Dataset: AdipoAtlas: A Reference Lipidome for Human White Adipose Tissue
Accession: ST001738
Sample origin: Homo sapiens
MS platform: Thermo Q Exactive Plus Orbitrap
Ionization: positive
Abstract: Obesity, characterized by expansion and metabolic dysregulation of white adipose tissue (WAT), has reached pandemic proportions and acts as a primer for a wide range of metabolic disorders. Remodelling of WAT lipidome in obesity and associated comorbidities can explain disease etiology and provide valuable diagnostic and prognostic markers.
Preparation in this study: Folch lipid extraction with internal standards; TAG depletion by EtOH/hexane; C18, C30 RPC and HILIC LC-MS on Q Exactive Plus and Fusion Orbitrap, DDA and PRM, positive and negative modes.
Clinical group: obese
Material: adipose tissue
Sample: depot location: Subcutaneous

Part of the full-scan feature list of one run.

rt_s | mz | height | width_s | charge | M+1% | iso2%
1705 | 100.076 | 4.7e6 | 3 | - | - | -
1706 | 103.956 | 2.7e6 | 10 | - | - | -
1706 | 406.329 | 2.6e6 | 62 | - | - | -
1707 | 100.076 | 4.5e6 | 3 | - | - | -
1707 | 149.023 | 3.3e6 | 11 | - | - | -
1707 | 214.085 | 2.6e6 | 16 | - | - | -
1707 | 214.085 | 2.5e6 | 19 | - | - | -
1709 | 177.055 | 2.0e6 | 14 | - | - | -
1710 | 102.128 | 1.1e8 | 2 | - | - | -
1710 | 226.952 | 4.5e6 | 42 | - | - | -
1712 | 102.128 | 1.1e8 | 2 | - | - | -
1714 | 149.023 | 3.0e6 | 4 | - | - | -
1715 | 100.076 | 4.6e6 | 11 | 1 | 13 | -
1715 | 102.128 | 1.1e8 | 5 | - | - | -
1716 | 953.793 | 5.0e6 | 10 | 1 | 63 | 24
1716 | 964.838 | 2.3e6 | 12 | - | - | -
1716 | 937.819 | 1.0e7 | 27 | 1 | 66 | 23
1717 | 159.011 | 2.6e6 | 10 | - | - | -
1717 | 963.835 | 3.6e6 | 11 | - | - | -
1718 | 102.128 | 1.0e8 | 2 | - | - | -
1718 | 100.759 | 2.0e6 | 6 | - | - | -
1719 | 548.504 | 2.1e6 | 1254 | - | - | -
1720 | 102.128 | 1.1e8 | 3 | - | - | -
1720 | 103.956 | 2.2e6 | 12 | - | - | -
1720 | 103.762 | 2.1e6 | 7 | - | - | -
1721 | 932.864 | 7.2e7 | 18 | 1 | 64 | 22
1721 | 958.879 | 2.2e7 | 13 | 1 | 71 | 23
1721 | 103.650 | 3.5e6 | 11 | - | - | -
1721 | 100.076 | 4.6e6 | 6 | - | - | -
1722 | 880.833 | 4.0e7 | 11 | - | - | -
1722 | 882.839 | 7.8e6 | 11 | 1 | 23 | -
1722 | 885.788 | 3.5e6 | 18 | 1 | 63 | 20
1723 | 102.128 | 9.5e7 | 2 | - | - | -
1723 | 384.347 | 3.1e6 | 1474 | - | - | -
1723 | 214.085 | 2.1e6 | 7 | - | - | -
1724 | 881.836 | 2.5e7 | 11 | - | - | -
1724 | 100.759 | 8.1e6 | 5 | - | - | -
1724 | 100.759 | 3.2e6 | 6 | - | - | -
1724 | 100.870 | 2.1e6 | 7 | - | - | -
1725 | 102.128 | 9.4e7 | 4 | - | - | -
